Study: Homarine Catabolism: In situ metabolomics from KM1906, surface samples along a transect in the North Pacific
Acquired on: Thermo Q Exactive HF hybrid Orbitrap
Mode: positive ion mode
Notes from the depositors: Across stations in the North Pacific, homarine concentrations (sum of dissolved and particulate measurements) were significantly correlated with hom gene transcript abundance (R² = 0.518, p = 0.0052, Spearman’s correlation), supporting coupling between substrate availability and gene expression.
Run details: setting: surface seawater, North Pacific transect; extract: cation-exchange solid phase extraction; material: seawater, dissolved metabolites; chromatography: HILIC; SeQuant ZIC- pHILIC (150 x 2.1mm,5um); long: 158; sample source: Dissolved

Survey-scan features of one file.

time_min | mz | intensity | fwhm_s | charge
0.05 | 214.090 | 2.9e8 | 4 | 1
0.05 | 158.027 | 2.6e7 | 4 | 1
0.05 | 141.001 | 7.8e6 | 4 | 1
0.05 | 77.039 | 2.1e6 | 4 | -
0.05 | 105.045 | 1.4e6 | 4 | -
0.05 | 170.027 | 7.1e5 | 4 | -
0.07 | 231.116 | 3.9e7 | 4 | 1
0.07 | 95.050 | 5.7e6 | 4 | 1
0.07 | 60.045 | 2.4e6 | 4 | -
0.07 | 61.040 | 1.5e6 | 4 | -
0.07 | 228.069 | 1.5e6 | 4 | 1
0.07 | 210.058 | 1.2e6 | 5 | -
0.07 | 119.069 | 1.1e6 | 5 | -
0.07 | 100.076 | 1.1e6 | 6 | -
0.07 | 74.061 | 7.8e5 | 4 | -
0.07 | 104.071 | 5.8e5 | 5 | -
0.07 | 230.085 | 5.0e5 | 5 | -
0.07 | 226.053 | 2.7e5 | 6 | -
0.07 | 102.055 | 1.9e5 | 5 | -
0.07 | 91.042 | 1.9e5 | 6 | -
0.07 | 96.045 | 1.7e5 | 6 | -
0.07 | 99.056 | 1.6e5 | 6 | -
0.08 | 113.108 | 1.9e8 | 3 | -
0.08 | 111.092 | 9.1e7 | 3 | -
0.08 | 139.123 | 5.2e7 | 3 | -
0.08 | 157.134 | 4.5e7 | 3 | -
0.08 | 88.076 | 2.4e7 | 3 | 1
0.08 | 132.102 | 1.9e7 | 3 | -
0.08 | 114.092 | 1.7e7 | 3 | -
0.08 | 116.107 | 1.5e7 | 3 | -
0.08 | 112.076 | 1.1e7 | 3 | 1
0.08 | 70.066 | 6.8e6 | 3 | -
0.08 | 100.113 | 6.4e6 | 3 | -
0.08 | 130.087 | 5.4e6 | 5 | -
0.08 | 97.077 | 2.2e6 | 3 | -
0.08 | 131.118 | 2.2e6 | 9 | -
0.08 | 156.150 | 1.6e6 | 3 | -
0.08 | 86.061 | 1.5e6 | 4 | -
0.08 | 94.066 | 1.5e6 | 4 | -
0.08 | 90.092 | 1.2e6 | 3 | -
0.08 | 144.138 | 1.2e6 | 3 | -
0.08 | 160.133 | 7.8e5 | 3 | -
0.08 | 118.087 | 7.5e5 | 13 | -
0.08 | 80.050 | 6.2e5 | 5 | -
0.08 | 86.097 | 4.6e5 | 3 | -
0.08 | 97.992 | 3.8e5 | 4 | -
0.08 | 227.371 | 3.0e5 | 5 | -
0.08 | 172.145 | 2.3e5 | 3 | -
0.08 | 123.041 | 2.3e5 | 4 | -
0.08 | 73.078 | 1.9e5 | 4 | -
0.08 | 98.061 | 1.5e5 | 4 | -
0.08 | 68.050 | 1.3e5 | 6 | -
0.08 | 136.076 | 1.1e5 | 5 | -
0.10 | 74.097 | 1.0e8 | 4 | 1
0.10 | 72.081 | 4.3e7 | 4 | 1
0.10 | 99.092 | 4.5e5 | 6 | -
0.10 | 145.170 | 3.1e5 | 4 | -
0.11 | 128.954 | 1.0e6 | 5 | -
0.11 | 89.108 | 8.9e5 | 10 | 1
0.11 | 62.982 | 2.3e5 | 5 | -
0.13 | 383.400 | 2.2e5 | 67 | 1
0.13 | 107.967 | 1.6e5 | 10 | -
0.14 | 397.167 | 4.1e5 | 5 | -
0.14 | 369.135 | 2.8e5 | 8 | -
0.14 | 257.153 | 1.1e5 | 41 | -
0.16 | 324.077 | 6.6e5 | 7 | -
0.16 | 363.088 | 1.3e5 | 8 | -
0.16 | 410.162 | 1.1e5 | 6 | -
0.17 | 108.081 | 1.3e5 | 20 | -
0.19 | 194.085 | 3.6e5 | 83 | 1
0.19 | 339.265 | 3.6e5 | 88 | 1
0.21 | 284.197 | 4.4e5 | 84 | 1
0.21 | 520.356 | 2.1e5 | 22 | -
0.24 | 297.050 | 1.8e5 | 84 | -
0.28 | 125.071 | 2.1e5 | 35 | -
0.33 | 296.046 | 4.3e6 | 85 | -
0.33 | 286.117 | 1.3e5 | 74 | -
0.35 | 341.104 | 8.7e5 | 85 | -
0.42 | 269.035 | 3.8e5 | 84 | -
0.46 | 95.025 | 1.3e5 | 32 | -
0.58 | 118.087 | 4.8e5 | 100 | -
0.64 | 89.108 | 3.3e5 | 20 | -
0.72 | 95.025 | 1.3e5 | 25 | -
0.73 | 130.159 | 1.9e5 | 56 | -
0.97 | 112.062 | 1.9e5 | 12 | -
0.97 | 212.074 | 9.6e4 | 7 | -
0.98 | 89.108 | 2.8e5 | 69 | -
0.98 | 102.092 | 1.3e5 | 151 | -
1.04 | 70.066 | 3.6e5 | 54 | -
1.04 | 75.100 | 2.8e5 | 15 | -
1.14 | 98.097 | 1.8e5 | 128 | -
1.23 | 128.954 | 3.1e5 | 24 | -
1.25 | 75.101 | 2.3e5 | 6 | -
1.45 | 144.982 | 1.1e5 | 83 | -
1.50 | 319.139 | 8.9e4 | 10 | 1
1.53 | 87.045 | 1.1e5 | 4 | -
1.53 | 364.197 | 9.4e4 | 8 | 1
1.54 | 432.239 | 5.2e5 | 11 | 1
1.54 | 460.270 | 4.9e5 | 12 | 1
1.54 | 415.212 | 3.0e5 | 10 | 1
1.54 | 223.097 | 1.2e5 | 11 | 1
1.56 | 236.113 | 5.4e5 | 8 | 1
1.56 | 159.065 | 2.2e5 | 8 | -
1.56 | 177.055 | 1.2e5 | 6 | -
1.58 | 205.144 | 1.8e5 | 9 | 1
1.58 | 87.045 | 1.7e5 | 8 | -
1.58 | 222.170 | 1.7e5 | 8 | -
1.58 | 236.165 | 9.3e4 | 9 | -
1.59 | 367.094 | 2.3e5 | 13 | -
1.62 | 191.128 | 2.1e5 | 15 | -
1.64 | 163.075 | 1.2e6 | 9 | 1
1.64 | 191.164 | 1.8e5 | 11 | 1
1.64 | 235.154 | 1.4e5 | 8 | -
1.65 | 118.065 | 3.8e6 | 18 | 1
1.65 | 231.116 | 2.0e6 | 18 | 1
1.65 | 259.148 | 1.8e6 | 18 | 1
1.65 | 215.093 | 1.6e6 | 19 | 1
1.65 | 239.128 | 1.0e6 | 9 | 1
1.65 | 158.027 | 7.2e5 | 17 | 1
1.65 | 216.086 | 7.2e5 | 17 | 1
1.65 | 158.154 | 3.8e5 | 11 | 1
1.65 | 284.186 | 3.4e5 | 12 | 1
1.65 | 234.077 | 2.8e5 | 118 | -
1.65 | 101.060 | 2.5e5 | 12 | -
1.65 | 130.159 | 2.2e5 | 98 | -
1.65 | 245.096 | 1.7e5 | 11 | -
1.65 | 272.970 | 1.7e5 | 36 | -
1.65 | 64.017 | 1.4e5 | 21 | -
1.65 | 183.078 | 1.4e5 | 7 | -
1.65 | 202.144 | 1.3e5 | 7 | -
1.65 | 181.122 | 1.3e5 | 12 | 1
1.65 | 252.181 | 1.1e5 | 8 | -
1.65 | 272.186 | 1.1e5 | 10 | -
1.65 | 192.138 | 1.1e5 | 12 | -
1.65 | 230.175 | 9.9e4 | 11 | -
1.65 | 98.985 | 8.9e4 | 12 | -
1.67 | 92.037 | 7.8e5 | 523 | -
1.67 | 95.050 | 1.4e5 | 17 | -
1.67 | 111.081 | 9.8e4 | 12 | -
1.67 | 255.159 | 9.2e4 | 11 | -
1.68 | 171.102 | 9.5e4 | 9 | -
1.70 | 199.181 | 3.1e6 | 10 | 1
1.70 | 217.107 | 6.7e5 | 9 | 1
1.70 | 228.069 | 5.9e5 | 12 | 1
1.70 | 207.159 | 4.9e5 | 7 | 1
1.70 | 141.001 | 4.2e5 | 20 | 1
1.70 | 224.186 | 3.0e5 | 8 | -
1.70 | 273.127 | 2.8e5 | 9 | -
1.70 | 234.134 | 2.4e5 | 9 | -
1.70 | 300.217 | 1.4e5 | 9 | -
1.70 | 188.128 | 1.2e5 | 8 | -
1.70 | 238.165 | 9.6e4 | 11 | -
1.70 | 252.217 | 9.4e4 | 7 | -
1.71 | 251.185 | 6.5e5 | 7 | 1
1.71 | 144.138 | 2.6e5 | 7 | -
1.71 | 169.086 | 2.5e5 | 8 | -
1.71 | 173.081 | 1.6e5 | 8 | -
1.71 | 153.091 | 1.5e5 | 16 | -
1.71 | 115.076 | 9.2e4 | 10 | -
1.73 | 163.133 | 3.1e7 | 7 | 1
1.73 | 180.159 | 1.0e7 | 7 | 1
1.73 | 107.071 | 2.9e6 | 7 | 1
1.73 | 149.060 | 1.8e6 | 7 | 1
1.73 | 89.060 | 1.0e6 | 7 | 1
1.73 | 130.086 | 5.7e5 | 7 | -
1.73 | 83.086 | 2.1e5 | 7 | -
1.73 | 148.097 | 1.3e5 | 8 | -
1.73 | 262.165 | 1.1e5 | 8 | -
1.74 | 208.191 | 1.2e6 | 7 | 1
1.74 | 211.097 | 9.0e5 | 7 | -
1.74 | 105.034 | 4.3e5 | 11 | 1
1.74 | 256.155 | 3.1e5 | 10 | 1
1.74 | 101.097 | 2.6e5 | 7 | -
1.74 | 228.123 | 2.1e5 | 7 | -
1.74 | 210.059 | 1.5e5 | 9 | -
1.74 | 169.122 | 1.1e5 | 18 | -
1.74 | 111.044 | 9.4e4 | 10 | -
1.74 | 200.128 | 8.9e4 | 12 | -
1.76 | 204.102 | 5.5e5 | 8 | 1
1.76 | 212.074 | 2.3e5 | 9 | -
1.76 | 170.027 | 1.5e5 | 12 | -
1.76 | 252.067 | 1.3e5 | 7 | -
1.78 | 171.149 | 1.6e7 | 8 | 1
1.78 | 275.143 | 6.8e5 | 8 | 1
1.78 | 230.085 | 5.3e5 | 8 | 1
1.78 | 213.160 | 3.2e5 | 9 | 1
1.78 | 241.228 | 2.1e5 | 8 | 1
1.78 | 89.071 | 1.1e5 | 7 | -
1.78 | 155.107 | 1.1e5 | 13 | -
1.78 | 172.146 | 1.0e5 | 9 | -
1.78 | 109.102 | 1.0e5 | 23 | -
1.79 | 149.117 | 5.4e5 | 7 | -
1.79 | 73.066 | 4.1e5 | 8 | -
1.79 | 166.144 | 1.8e5 | 6 | -
1.79 | 179.128 | 1.1e5 | 5 | -
1.79 | 146.118 | 1.1e5 | 8 | -
1.81 | 196.170 | 1.3e7 | 10 | 1
1.81 | 198.185 | 4.7e6 | 11 | 1
1.81 | 180.102 | 3.5e5 | 8 | 1
1.81 | 246.170 | 2.1e5 | 8 | -
1.81 | 183.102 | 1.9e5 | 12 | -
1.81 | 107.086 | 1.0e5 | 40 | -
1.82 | 194.154 | 1.5e6 | 10 | 1
1.82 | 225.196 | 4.5e5 | 16 | 1
1.82 | 229.228 | 3.9e5 | 9 | 1
1.82 | 131.118 | 3.7e5 | 130 | -
1.82 | 207.124 | 3.2e5 | 455 | -
1.82 | 379.332 | 1.8e5 | 7 | 1
1.82 | 117.091 | 1.7e5 | 8 | -
1.82 | 84.064 | 1.6e5 | 134 | -
1.82 | 168.138 | 1.5e5 | 11 | -
1.82 | 179.064 | 1.3e5 | 8 | -
1.82 | 274.201 | 1.3e5 | 7 | -
1.82 | 136.076 | 1.0e5 | 8 | -
1.82 | 172.133 | 1.0e5 | 30 | -
1.82 | 432.281 | 9.2e4 | 9 | -
1.84 | 184.170 | 5.5e7 | 11 | 1
1.84 | 193.144 | 9.6e5 | 7 | 1
1.84 | 142.123 | 5.0e5 | 15 | 1
1.84 | 367.332 | 4.6e5 | 8 | 1
1.84 | 238.201 | 2.3e5 | 7 | -
1.84 | 156.138 | 1.5e5 | 19 | -
1.84 | 196.118 | 1.0e5 | 5 | -
1.85 | 210.170 | 5.3e5 | 7 | 1
1.87 | 128.954 | 2.1e5 | 21 | -
1.87 | 388.254 | 1.5e5 | 8 | 1
1.87 | 134.090 | 1.4e5 | 11 | -
1.88 | 135.102 | 7.4e5 | 6 | 1
1.88 | 184.134 | 1.8e5 | 16 | -
1.88 | 152.128 | 1.5e5 | 6 | -
1.88 | 95.025 | 1.5e5 | 145 | -
1.88 | 159.113 | 9.3e4 | 6 | -
1.90 | 165.113 | 1.9e5 | 7 | -
1.90 | 347.243 | 1.7e5 | 9 | 1
1.90 | 128.107 | 1.6e5 | 19 | -
1.90 | 182.139 | 1.3e5 | 6 | -
1.91 | 344.228 | 2.1e5 | 7 | -
1.91 | 198.149 | 1.6e5 | 15 | -
1.91 | 345.169 | 1.2e5 | 7 | -
1.91 | 140.107 | 9.1e4 | 32 | -
1.93 | 81.045 | 9.3e4 | 184 | -
1.96 | 166.086 | 2.1e6 | 7 | 1
1.96 | 300.202 | 2.4e5 | 7 | -
1.96 | 162.091 | 1.5e5 | 12 | -
1.96 | 154.086 | 1.0e5 | 8 | -
1.97 | 220.097 | 1.8e5 | 7 | 1
1.97 | 126.092 | 1.3e5 | 13 | -
1.97 | 283.175 | 9.1e4 | 8 | -
1.99 | 112.062 | 1.2e5 | 17 | -
1.99 | 143.107 | 1.1e5 | 7 | -
1.99 | 179.128 | 1.1e5 | 9 | -
1.99 | 244.191 | 9.4e4 | 9 | -
2.00 | 167.107 | 2.6e5 | 11 | 1
2.00 | 248.186 | 1.7e5 | 10 | 1
2.00 | 185.117 | 1.5e5 | 11 | -
2.02 | 148.076 | 1.2e5 | 8 | -
2.02 | 151.092 | 1.0e5 | 8 | -
2.02 | 226.180 | 9.3e4 | 11 | -
2.03 | 239.149 | 3.7e5 | 6 | 1
2.03 | 256.176 | 1.9e5 | 6 | -
2.07 | 100.076 | 2.6e6 | 6 | 1
2.07 | 115.095 | 1.8e5 | 3 | -
2.07 | 190.050 | 1.5e5 | 6 | -
2.07 | 138.092 | 1.4e5 | 20 | -
2.08 | 135.102 | 4.2e5 | 6 | -
2.08 | 112.076 | 1.9e5 | 34 | -
2.10 | 152.128 | 5.4e5 | 6 | 1
2.10 | 117.103 | 1.6e5 | 6 | -
2.10 | 117.091 | 1.5e5 | 6 | -
2.10 | 268.062 | 1.2e5 | 10 | -
2.11 | 211.144 | 1.6e5 | 9 | -
2.11 | 289.122 | 9.2e4 | 6 | -
2.13 | 114.092 | 1.8e7 | 7 | 1
2.13 | 536.210 | 2.6e5 | 5 | 1
2.13 | 103.087 | 1.6e5 | 6 | -
2.13 | 302.196 | 1.5e5 | 8 | -
2.13 | 291.138 | 1.5e5 | 7 | -
2.13 | 155.118 | 1.4e5 | 7 | -
2.13 | 143.118 | 1.1e5 | 4 | -
2.13 | 520.356 | 9.4e4 | 8 | 1
2.14 | 195.123 | 1.3e6 | 6 | 1
2.14 | 212.149 | 2.7e5 | 6 | -
2.14 | 219.057 | 1.8e5 | 7 | -
2.14 | 124.076 | 1.7e5 | 12 | -
2.17 | 135.097 | 4.9e5 | 7 | 1
2.17 | 244.986 | 1.1e5 | 9 | -
2.19 | 182.154 | 1.8e5 | 7 | 1
2.19 | 200.165 | 1.8e5 | 11 | 1
2.22 | 202.180 | 3.4e5 | 8 | 1
2.22 | 151.092 | 1.0e5 | 6 | -
2.24 | 146.060 | 8.0e5 | 5 | 1
2.24 | 227.176 | 3.3e5 | 6 | 1
2.24 | 239.082 | 2.2e5 | 7 | 1
2.24 | 187.144 | 1.7e5 | 5 | -
2.24 | 99.045 | 1.3e5 | 4 | -
2.24 | 224.071 | 1.3e5 | 6 | -
2.24 | 155.107 | 1.3e5 | 6 | -
2.24 | 169.102 | 1.1e5 | 5 | -
2.25 | 174.055 | 2.7e6 | 5 | 1
2.25 | 151.097 | 2.2e6 | 4 | 1
2.25 | 168.123 | 1.3e6 | 4 | 1
2.25 | 239.139 | 1.3e6 | 5 | 1
2.25 | 88.040 | 1.0e6 | 5 | -
2.25 | 284.197 | 9.8e5 | 5 | 1
2.25 | 223.971 | 4.7e5 | 5 | 1
2.25 | 214.050 | 4.5e5 | 4 | 1
2.25 | 110.060 | 3.3e5 | 6 | -
2.25 | 200.071 | 3.2e5 | 4 | -
2.25 | 188.071 | 2.4e5 | 5 | -
2.25 | 98.061 | 2.4e5 | 5 | -
2.25 | 156.102 | 2.1e5 | 5 | -
2.25 | 196.155 | 1.7e5 | 4 | -
2.25 | 89.060 | 1.6e5 | 4 | -
2.25 | 195.134 | 1.5e5 | 4 | -
2.25 | 198.149 | 1.4e5 | 5 | -
2.25 | 95.086 | 1.2e5 | 6 | -
2.25 | 190.050 | 1.2e5 | 4 | -
2.25 | 216.160 | 1.2e5 | 4 | -
2.25 | 227.139 | 1.0e5 | 6 | -
2.25 | 186.113 | 1.0e5 | 5 | -
2.25 | 290.208 | 1.0e5 | 4 | -
2.25 | 169.086 | 8.9e4 | 6 | -
2.25 | 232.155 | 8.8e4 | 4 | -
2.27 | 247.167 | 4.9e6 | 5 | 1
2.27 | 124.087 | 2.3e6 | 6 | 1
2.27 | 150.076 | 8.2e5 | 4 | -
2.27 | 158.118 | 2.0e5 | 10 | -
2.27 | 211.144 | 1.7e5 | 5 | -
2.27 | 144.102 | 1.7e5 | 5 | -
2.27 | 98.072 | 1.4e5 | 24 | -
2.27 | 261.121 | 1.1e5 | 5 | -
2.27 | 152.071 | 1.0e5 | 9 | -
2.27 | 206.140 | 9.7e4 | 6 | -
2.27 | 248.164 | 9.1e4 | 5 | -
2.28 | 225.207 | 1.4e5 | 39 | -
2.28 | 217.107 | 1.2e5 | 6 | -
2.28 | 280.176 | 8.8e4 | 4 | -
2.31 | 125.071 | 4.0e5 | 16 | -
2.31 | 119.061 | 1.6e5 | 10 | 1
2.34 | 89.108 | 2.7e5 | 55 | -
2.34 | 122.024 | 9.3e4 | 19 | -
2.36 | 140.034 | 5.5e5 | 19 | 1
2.41 | 128.954 | 3.4e5 | 26 | -
2.41 | 62.061 | 3.2e5 | 91 | -
2.46 | 89.072 | 2.2e5 | 18 | -
2.46 | 62.983 | 9.7e4 | 33 | -
2.46 | 141.114 | 9.0e4 | 22 | -
2.52 | 146.980 | 2.0e5 | 22 | -
2.53 | 144.982 | 4.5e5 | 22 | -
2.53 | 314.185 | 1.6e5 | 42 | -
2.55 | 359.243 | 1.1e5 | 47 | -
2.65 | 147.055 | 2.3e5 | 36 | 1
2.69 | 112.076 | 1.2e5 | 25 | -
2.72 | 97.040 | 7.1e5 | 19 | 1
2.72 | 128.954 | 2.8e5 | 6 | -
2.74 | 96.045 | 9.1e5 | 23 | 1
2.88 | 112.062 | 2.3e5 | 15 | -
2.88 | 69.045 | 9.8e4 | 13 | -
2.89 | 70.066 | 4.1e5 | 215 | -
2.89 | 100.113 | 1.4e5 | 92 | -
2.89 | 324.077 | 1.3e5 | 157 | -
2.89 | 120.056 | 1.1e5 | 27 | -
2.91 | 100.076 | 2.7e5 | 43 | -
2.92 | 175.039 | 2.4e5 | 23 | -
2.97 | 130.086 | 1.6e5 | 18 | 1
3.00 | 132.102 | 3.4e5 | 98 | -
3.00 | 112.076 | 1.2e5 | 36 | -
3.02 | 84.064 | 1.5e5 | 55 | -
3.10 | 184.181 | 9.1e4 | 413 | -
3.25 | 125.071 | 2.1e5 | 30 | -
3.25 | 75.100 | 2.1e5 | 7 | -
3.50 | 128.954 | 2.4e5 | 126 | -
3.53 | 125.071 | 2.0e5 | 11 | -
3.53 | 84.064 | 1.5e5 | 25 | -
3.55 | 95.025 | 1.4e5 | 11 | -
3.63 | 269.035 | 2.9e5 | 350 | -
3.63 | 114.111 | 1.6e5 | 38 | -
3.63 | 75.056 | 1.2e5 | 25 | -
3.64 | 75.100 | 2.2e5 | 78 | -
3.64 | 112.062 | 2.1e5 | 13 | -
3.64 | 95.061 | 1.4e5 | 342 | -
3.64 | 98.097 | 1.3e5 | 84 | -
3.67 | 62.061 | 2.9e5 | 24 | -
3.69 | 100.076 | 2.4e5 | 49 | -
3.70 | 125.071 | 2.1e5 | 24 | -
3.73 | 95.025 | 1.3e5 | 5 | -
3.75 | 116.071 | 6.1e5 | 26 | -
3.80 | 121.040 | 1.0e5 | 28 | -
3.81 | 84.064 | 1.3e5 | 8 | -
3.81 | 110.060 | 1.0e5 | 32 | -
3.86 | 95.025 | 1.7e5 | 7 | -
3.86 | 97.040 | 1.0e5 | 45 | -
3.87 | 62.061 | 2.8e5 | 14 | -
3.93 | 124.040 | 2.1e6 | 35 | 1
3.97 | 140.046 | 9.8e4 | 21 | -
4.07 | 81.045 | 9.3e4 | 330 | -
4.12 | 62.061 | 2.9e5 | 14 | 1
4.23 | 125.071 | 2.0e5 | 23 | -
4.45 | 114.111 | 1.5e5 | 203 | -
4.49 | 112.062 | 2.2e5 | 14 | -
